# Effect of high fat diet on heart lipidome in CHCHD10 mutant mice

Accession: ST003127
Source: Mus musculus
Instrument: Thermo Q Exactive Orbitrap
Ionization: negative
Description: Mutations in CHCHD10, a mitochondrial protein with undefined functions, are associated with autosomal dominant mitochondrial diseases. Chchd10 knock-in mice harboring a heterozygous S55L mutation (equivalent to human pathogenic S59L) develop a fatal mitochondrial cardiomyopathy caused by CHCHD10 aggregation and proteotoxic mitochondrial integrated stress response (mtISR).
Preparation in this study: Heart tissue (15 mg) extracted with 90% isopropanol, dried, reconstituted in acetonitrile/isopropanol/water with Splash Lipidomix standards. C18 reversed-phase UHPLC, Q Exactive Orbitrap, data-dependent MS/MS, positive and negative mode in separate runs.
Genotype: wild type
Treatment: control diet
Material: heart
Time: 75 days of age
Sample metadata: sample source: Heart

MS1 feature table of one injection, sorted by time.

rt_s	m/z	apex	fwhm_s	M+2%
1167	891.532	1.1e5	12	-
1167	242.176	7.4e4	8	-
1169	928.532	3.6e5	12	-
1169	876.517	3.3e5	13	-
1169	1584.099	2.6e5	12	-
1169	923.514	2.5e5	10	-
1169	1281.843	1.9e5	7	-
1169	1547.120	1.7e5	16	-
1169	831.552	1.2e5	9	-
1169	910.644	1.2e5	9	-
1169	851.517	9.5e4	15	-
1169	632.885	6.8e4	36	-
1169	1175.293	6.6e4	7	-
1169	481.332	6.4e4	28	-
1170	297.153	1.5e5	21	-
1170	1574.124	1.2e5	12	-
1170	852.514	1.0e5	13	-
1170	689.006	6.9e4	15	-
1170	812.543	5.3e4	7	-
1171	891.597	4.3e5	9	-
1171	853.529	9.8e4	6	-
1171	635.881	9.8e4	17	-
1171	738.544	7.3e4	7	-
1171	1543.089	6.8e4	7	-
1171	453.287	6.8e4	5	-
1172	730.539	4.2e5	13	18
1172	864.611	4.2e5	7	-
1172	756.554	3.0e5	10	-
1172	890.593	2.2e5	7	-
1172	1494.090	2.2e5	6	34
1172	1520.103	2.1e5	7	-
1172	838.558	1.8e5	16	-
1172	664.309	1.7e5	8	-
1172	848.543	1.4e5	7	-
1172	326.187	1.1e5	9	-
1172	1566.080	1.1e5	6	-
1172	868.603	9.7e4	7	-
1172	633.885	9.7e4	5	-
1172	667.517	9.3e4	20	-
1172	602.892	8.4e4	8	-
